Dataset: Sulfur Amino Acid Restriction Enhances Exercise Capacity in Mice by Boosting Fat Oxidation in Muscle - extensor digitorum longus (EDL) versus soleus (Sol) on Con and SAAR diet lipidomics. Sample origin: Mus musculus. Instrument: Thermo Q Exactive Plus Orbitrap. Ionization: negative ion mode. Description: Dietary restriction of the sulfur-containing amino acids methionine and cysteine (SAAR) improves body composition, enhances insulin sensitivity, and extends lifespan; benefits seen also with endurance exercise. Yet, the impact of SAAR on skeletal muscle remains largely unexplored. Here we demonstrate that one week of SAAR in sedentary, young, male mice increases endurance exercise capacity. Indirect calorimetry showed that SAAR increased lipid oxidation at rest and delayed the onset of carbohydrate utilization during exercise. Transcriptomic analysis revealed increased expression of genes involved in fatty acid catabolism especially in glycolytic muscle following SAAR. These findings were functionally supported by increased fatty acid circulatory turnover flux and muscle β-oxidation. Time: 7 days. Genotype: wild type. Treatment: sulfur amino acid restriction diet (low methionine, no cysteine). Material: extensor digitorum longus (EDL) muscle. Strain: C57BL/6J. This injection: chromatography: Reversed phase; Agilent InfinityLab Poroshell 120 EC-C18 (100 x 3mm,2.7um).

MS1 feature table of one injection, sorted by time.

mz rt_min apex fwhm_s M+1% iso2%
291.160 7.19 8.1e4 33 - -
341.176 7.19 7.1e4 10 - -
224.827 7.19 4.8e4 113 - -
591.339 7.19 4.1e4 17 - -
831.569 7.19 4.0e4 9 - -
407.169 7.19 3.7e4 19 - -
511.157 7.19 3.6e4 13 - -
444.333 7.19 2.3e4 20 - -
234.158 7.19 2.3e4 19 - -
245.140 7.19 2.2e4 42 - -
265.015 7.22 1.1e5 7 - -
355.112 7.22 9.9e4 14 - -
567.261 7.22 9.8e4 13 40 -
429.154 7.22 6.1e4 14 - -
357.109 7.22 4.3e4 11 - -
499.328 7.22 3.7e4 26 - -
319.192 7.22 3.0e4 68 - -
362.292 7.22 2.9e4 11 - -
446.049 7.22 2.7e4 52 - -
461.238 7.22 2.6e4 10 - -
367.177 7.22 2.4e4 20 - -
327.254 7.24 1.1e5 14 22 -
285.150 7.24 7.5e4 10 - -
323.223 7.24 6.3e4 23 - -
461.160 7.24 6.1e4 16 - -
327.198 7.24 4.6e4 7 - -
365.197 7.24 3.9e4 75 - -
371.066 7.24 2.9e4 9 - -
303.161 7.24 2.0e4 14 - -
374.291 7.26 3.4e4 13 - -
883.428 7.26 2.7e4 6 - -
513.343 7.26 2.4e4 27 - -
329.213 7.29 8.6e4 10 - -
313.182 7.29 6.8e4 10 - -
467.244 7.29 3.8e4 16 - -
889.611 7.29 3.2e4 9 - -
255.080 7.31 1.1e5 9 - -
431.338 7.31 1.1e5 12 31 -
387.158 7.31 9.8e4 9 - -
369.265 7.31 7.0e4 38 - -
394.152 7.31 6.1e4 12 - -
661.384 7.31 4.9e4 10 - -
257.077 7.31 4.9e4 7 - -
367.133 7.31 3.7e4 10 - -
705.411 7.31 3.6e4 7 - -
264.132 7.31 3.0e4 17 - -
448.046 7.31 2.8e4 26 - -
330.237 7.31 2.4e4 39 - -
242.083 7.31 2.4e4 17 - -
323.169 7.34 1.0e5 19 20 -
391.178 7.34 9.0e4 12 - -
343.249 7.34 7.2e4 24 - -
427.307 7.34 4.6e4 40 - -
503.247 7.34 3.2e4 12 - -
231.124 7.34 2.7e4 36 - -
677.290 7.34 2.5e4 6 - -
599.306 7.34 2.5e4 7 - -
442.317 7.34 2.3e4 14 - -
573.331 7.36 9.1e4 12 - -
450.359 7.36 9.0e4 10 25 -
617.358 7.36 6.6e4 12 35 -
251.202 7.36 4.5e4 12 - -
441.322 7.36 4.0e4 46 - -
267.160 7.36 3.0e4 30 - -
511.249 7.36 2.9e4 6 - -
737.311 7.36 2.7e4 6 - -
351.182 7.36 2.2e4 17 - -
293.140 7.38 1.1e5 23 - -
221.118 7.38 7.9e4 20 - -
345.208 7.38 3.4e4 10 - -
947.653 7.38 2.4e4 7 - -
349.239 7.38 2.2e4 19 - -
529.305 7.41 1.1e5 12 28 -
369.127 7.41 1.1e5 16 - -
357.265 7.41 9.0e4 14 - -
371.244 7.41 7.9e4 63 - -
219.139 7.41 5.4e4 20 - -
421.502 7.41 4.9e4 14 - -
203.108 7.41 4.8e4 23 - -
438.178 7.41 4.2e4 10 - -
475.226 7.41 3.8e4 12 - -
329.270 7.41 3.3e4 12 - -
481.317 7.41 2.6e4 35 - -
310.211 7.41 2.3e4 25 - -
415.270 7.41 2.2e4 17 - -
506.204 7.43 9.1e4 12 - -
475.175 7.43 8.0e4 16 - -
301.023 7.43 7.9e4 7 - -
479.185 7.43 6.0e4 13 - -
486.033 7.43 5.2e4 6 - -
413.291 7.43 4.9e4 35 - -
338.242 7.43 4.8e4 23 - -
371.125 7.43 4.0e4 14 - -
585.233 7.43 3.9e4 13 - -
371.281 7.43 3.7e4 54 - -
439.307 7.43 3.4e4 41 - -
305.176 7.43 3.4e4 56 - -
351.052 7.43 3.1e4 6 - -
451.130 7.43 2.9e4 10 - -
557.178 7.43 2.9e4 12 - -
453.322 7.43 2.8e4 48 - -
339.075 7.43 2.6e4 6 - -
291.197 7.43 2.6e4 57 - -
262.856 7.43 2.4e4 54 - -
349.056 7.46 6.7e4 7 - -
757.359 7.46 4.1e4 9 - -
409.296 7.46 3.9e4 27 - -
410.072 7.46 3.3e4 32 - -
361.166 7.46 3.0e4 46 - -
469.317 7.46 2.9e4 43 - -
742.632 7.46 2.1e4 9 - -
481.183 7.46 2.1e4 6 - -
426.323 7.48 4.2e4 33 - -
381.265 7.48 4.1e4 99 - -
228.205 7.48 3.3e4 17 - -
343.176 7.48 2.3e4 23 - -
479.256 7.48 2.0e4 81 - -
205.160 7.48 1.7e4 13 - -
339.254 7.50 7.3e4 23 - -
208.098 7.50 4.0e4 19 - -
620.117 7.53 3.0e4 7 - -
622.114 7.53 2.2e4 7 - -
331.140 7.53 2.0e4 168 - -
269.838 7.53 1.8e4 7 - -
210.077 7.55 1.1e5 17 - -
402.323 7.55 5.1e4 14 - -
273.207 7.55 3.4e4 51 - -
343.228 7.55 3.3e4 9 - -
563.304 7.55 3.1e4 9 - -
566.279 7.55 3.0e4 7 - -
347.187 7.55 2.0e4 10 - -
401.255 7.55 2.0e4 13 - -
299.114 7.55 1.9e4 149 - -
215.165 7.58 1.0e5 28 - -
335.190 7.58 6.0e4 15 - -
233.119 7.58 4.3e4 40 - -
265.181 7.58 4.0e4 39 - -
483.333 7.58 3.5e4 48 - -
743.344 7.58 3.5e4 9 - -
231.139 7.58 3.2e4 7 - -
346.260 7.58 3.2e4 9 - -
301.239 7.58 2.5e4 48 - -
273.150 7.58 2.5e4 9 - -
279.197 7.58 2.2e4 61 - -
401.218 7.58 1.9e4 15 - -
264.169 7.58 1.7e4 7 - -
543.216 7.60 9.4e4 12 37 35
337.185 7.60 8.7e4 17 - -
355.286 7.60 8.6e4 23 22 -
309.207 7.60 8.1e4 61 - -
321.220 7.60 4.0e4 12 - -
817.417 7.60 3.2e4 10 - -
283.080 7.60 3.1e4 22 - -
474.344 7.60 2.1e4 6 - -
317.831 7.60 2.1e4 34 - -
285.271 7.60 1.9e4 12 - -
487.307 7.60 1.8e4 19 - -
471.333 7.60 1.6e4 16 - -
491.350 7.62 5.4e4 9 - -
467.303 7.62 4.4e4 13 - -
309.102 7.62 4.3e4 149 - -
499.292 7.62 3.8e4 68 - -
378.157 7.62 3.2e4 13 - -
382.296 7.62 2.8e4 15 - -
278.148 7.62 2.8e4 16 - -
497.349 7.62 2.6e4 26 - -
383.208 7.62 2.5e4 9 - -
266.104 7.62 2.5e4 16 - -
265.947 7.62 1.8e4 25 - -
489.191 7.65 8.8e4 15 - -
216.881 7.65 8.3e4 187 - -
295.175 7.65 7.8e4 10 - -
411.242 7.65 6.2e4 12 - -
353.270 7.65 5.7e4 28 - -
402.359 7.65 5.0e4 10 - -
455.266 7.65 4.8e4 30 - -
229.009 7.65 3.7e4 9 - -
494.324 7.65 3.6e4 10 - -
847.429 7.65 3.4e4 9 - -
385.307 7.65 3.2e4 9 - -
465.146 7.65 3.2e4 12 - -
351.254 7.65 1.8e4 46 - -
371.292 7.67 7.3e4 9 - -
222.077 7.67 6.2e4 28 - -
433.216 7.67 4.8e4 12 - -
218.877 7.67 4.4e4 227 - -
397.296 7.67 4.2e4 36 - -
571.194 7.67 3.9e4 15 - -
651.377 7.67 3.2e4 7 - -
259.083 7.67 2.7e4 226 - -
627.297 7.67 2.4e4 9 - -
547.149 7.67 2.3e4 6 - -
405.288 7.67 2.1e4 6 - -
365.138 7.67 2.0e4 28 - -
355.855 7.67 1.9e4 16 - -
371.171 7.67 1.8e4 31 - -
543.319 7.67 1.8e4 10 - -
271.083 7.67 1.7e4 10 - -
223.849 7.67 1.6e4 12 - -
292.062 7.67 1.5e4 20 - -
809.391 7.70 7.9e4 10 49 -
416.375 7.70 4.0e4 9 - -
496.065 7.70 3.1e4 13 - -
501.308 7.70 2.9e4 23 - -
287.166 7.70 2.9e4 22 - -
270.208 7.70 2.4e4 12 - -
225.186 7.70 1.9e4 18 - -
213.016 7.70 1.9e4 68 - -
412.069 7.70 1.7e4 10 - -
289.130 7.70 1.5e4 43 - -
407.266 7.72 1.1e5 12 25 -
301.181 7.72 6.2e4 10 - -
498.062 7.72 3.2e4 12 - -
490.194 7.72 3.0e4 17 - -
451.151 7.72 2.7e4 9 - -
300.226 7.72 2.5e4 32 - -
209.082 7.72 2.1e4 59 - -
423.312 7.72 1.8e4 15 - -
393.228 7.72 1.7e4 9 - -
223.098 7.75 1.7e4 20 - -
271.835 7.75 1.4e4 18 - -
405.250 7.77 4.4e4 13 - -
252.124 7.77 2.8e4 22 - -
555.323 7.77 2.8e4 19 - -
469.354 7.77 2.3e4 35 - -
499.365 7.77 2.0e4 17 - -
360.276 7.77 1.9e4 9 - -
764.607 7.77 1.8e4 15 - -
239.068 7.79 1.1e5 17 - -
331.192 7.79 1.0e5 10 - -
325.239 7.79 5.7e4 15 - -
369.301 7.79 5.5e4 13 - -
365.270 7.79 3.9e4 48 - -
500.359 7.79 2.8e4 7 - -
453.205 7.79 1.9e4 142 - -
221.889 7.79 1.9e4 16 - -
478.017 7.82 4.7e4 7 45 -
520.385 7.82 4.6e4 10 - -
411.312 7.82 4.3e4 29 - -
379.248 7.82 3.6e4 83 - -
477.188 7.82 3.0e4 6 - -
359.185 7.82 3.0e4 10 - -
278.176 7.82 2.7e4 15 - -
345.229 7.82 1.6e4 13 - -
285.244 7.84 5.5e4 26 - -
385.296 7.84 5.5e4 35 - -
447.116 7.84 4.5e4 7 - -
428.338 7.84 4.1e4 15 - -
305.212 7.84 3.8e4 26 - -
406.310 7.84 3.0e4 15 - -
207.066 7.84 2.1e4 10 - -
245.895 7.84 2.1e4 136 - -
331.177 7.84 1.9e4 35 - -
307.194 7.87 8.2e4 16 20 -
303.200 7.87 8.1e4 15 - -
482.349 7.87 5.7e4 9 - -
403.196 7.87 4.3e4 23 - -
506.049 7.87 2.9e4 7 - -
371.317 7.87 2.4e4 6 - -
508.046 7.87 2.4e4 7 - -
229.072 7.87 1.6e4 27 - -
357.156 7.87 1.5e4 15 - -
424.178 7.89 9.4e4 15 24 -
397.159 7.89 8.8e4 16 24 37
513.310 7.89 7.2e4 12 - -
327.197 7.89 6.7e4 7 31 -
243.900 7.89 4.4e4 174 - -
557.338 7.89 4.3e4 10 - -
552.331 7.89 3.8e4 10 - -
585.210 7.89 3.3e4 15 - -
245.191 7.89 2.6e4 10 - -
601.362 7.89 2.6e4 6 - -
463.234 7.89 2.5e4 25 - -
364.286 7.89 2.3e4 28 - -
451.343 7.89 1.8e4 18 - -
237.077 7.89 1.8e4 31 - -
413.094 7.89 1.7e4 6 - -
667.213 7.89 1.6e4 9 - -
339.000 7.92 6.4e4 15 - -
399.312 7.92 4.2e4 13 - -
483.370 7.92 1.4e4 32 - -
561.165 7.92 1.3e4 6 - -
503.207 7.94 7.0e4 15 31 -
223.207 7.94 2.4e4 12 - -
275.150 7.94 1.8e4 37 - -
614.476 7.94 1.7e4 7 - -
239.202 7.94 1.6e4 15 - -
329.214 7.94 1.5e4 9 - -
634.445 7.96 1.0e5 12 43 -
631.470 7.96 1.0e5 12 40 -
607.425 7.96 4.7e4 13 - -
374.292 7.96 3.8e4 10 - -
367.232 7.96 2.9e4 28 - -
315.182 7.96 2.3e4 132 - -
349.238 7.96 2.2e4 22 - -
323.151 7.96 1.3e4 37 - -
683.324 7.99 8.4e4 10 48 -
313.275 7.99 6.7e4 15 - -
731.432 7.99 4.0e4 13 48 -
417.322 7.99 2.2e4 13 - -
415.198 7.99 1.8e4 21 - -
269.838 7.99 1.5e4 60 - -
452.294 8.01 7.3e4 9 25 33
602.347 8.01 5.4e4 13 - -
343.286 8.01 5.1e4 19 - -
416.318 8.01 4.0e4 9 - -
455.338 8.01 3.7e4 44 - -
576.300 8.01 2.0e4 6 - -
320.231 8.01 1.8e4 25 - -
462.300 8.01 1.8e4 13 - -
415.235 8.01 1.4e4 12 - -
626.348 8.04 1.1e5 12 36 -
458.349 8.04 1.1e5 10 29 -
398.328 8.04 2.8e4 6 - -
293.213 8.06 8.2e4 27 25 -
313.203 8.06 1.8e4 15 - -
480.052 8.06 1.3e4 6 - -
207.067 8.06 1.2e4 19 - -
519.297 8.09 1.1e5 12 27 -
341.270 8.09 9.8e4 13 18 -
269.072 8.09 1.5e4 10 - -
392.258 8.09 1.5e4 12 - -
501.206 8.09 1.4e4 13 - -
237.114 8.09 1.4e4 81 - -
363.222 8.11 6.8e4 12 - -
425.328 8.11 5.7e4 15 - -
381.302 8.11 3.0e4 19 - -
503.323 8.11 2.2e4 18 - -
273.092 8.11 2.1e4 15 - -
487.307 8.11 1.7e4 63 - -
992.536 8.11 1.7e4 30 - -
319.192 8.11 1.5e4 13 - -
603.369 8.14 5.7e4 7 - -
497.319 8.14 2.8e4 9 - -
500.279 8.14 2.4e4 6 - -
525.381 8.14 1.6e4 7 - -
527.256 8.14 1.3e4 9 - -
467.338 8.14 1.3e4 9 - -
713.508 8.16 3.5e4 10 37 -
279.124 8.16 1.3e4 21 - -
265.108 8.16 1.2e4 13 - -
327.198 8.19 6.0e4 9 - -
281.213 8.19 4.1e4 72 - -
419.051 8.19 3.8e4 7 - -
397.333 8.19 3.6e4 13 - -
409.023 8.19 2.6e4 7 - -
551.033 8.19 1.8e4 103 - -
278.148 8.19 1.7e4 15 - -
329.270 8.19 1.7e4 13 - -
773.392 8.21 4.0e4 10 48 -
566.368 8.21 1.9e4 9 - -
237.077 8.21 1.7e4 93 - -
309.146 8.21 1.7e4 12 - -
381.247 8.21 1.6e4 22 - -
357.229 8.21 1.4e4 21 - -
413.291 8.21 1.3e4 12 - -
429.213 8.21 1.2e4 13 - -
484.365 8.24 1.1e5 9 28 -
243.197 8.24 8.8e4 27 - -
316.200 8.24 3.3e4 12 - -
489.278 8.24 2.7e4 27 - -
249.186 8.24 2.5e4 13 - -
424.344 8.24 1.9e4 6 - -
271.083 8.24 1.4e4 78 - -
265.947 8.24 1.2e4 13 - -
325.275 8.26 4.5e4 22 - -
685.397 8.26 4.2e4 10 48 -
552.273 8.26 3.3e4 10 - -
430.391 8.26 3.0e4 12 - -
236.988 8.26 2.6e4 9 - -
309.244 8.26 2.6e4 19 - -
395.317 8.26 2.5e4 44 - -
431.229 8.26 2.4e4 72 - -
238.985 8.26 1.6e4 6 - -
223.098 8.26 1.5e4 69 - -
369.128 8.26 1.4e4 7 - -
439.343 8.26 1.3e4 19 - -
317.831 8.26 1.2e4 6 - -
339.158 8.29 2.7e4 6 - -
638.368 8.29 2.4e4 10 - -
357.265 8.29 1.3e4 18 - -
407.281 8.29 1.1e4 10 - -
803.438 8.31 8.7e4 10 51 -
222.158 8.31 3.9e4 13 - -
367.214 8.31 1.3e4 15 - -
315.254 8.34 1.1e5 19 21 -
771.549 8.34 2.6e4 10 - -
269.353 8.34 1.3e4 7 - -
210.077 8.34 1.1e4 36 - -
263.166 8.36 6.3e4 22 - -
718.353 8.36 3.7e4 9 - -
211.171 8.36 3.3e4 34 - -
540.331 8.36 2.8e4 7 - -
612.305 8.36 2.2e4 6 - -
314.115 8.36 2.2e4 10 - -
665.356 8.36 2.0e4 93 - -
234.150 8.36 1.7e4 7 - -
800.356 8.36 1.6e4 6 - -
297.048 8.36 1.5e4 9 - -
530.302 8.38 8.2e4 9 21 24
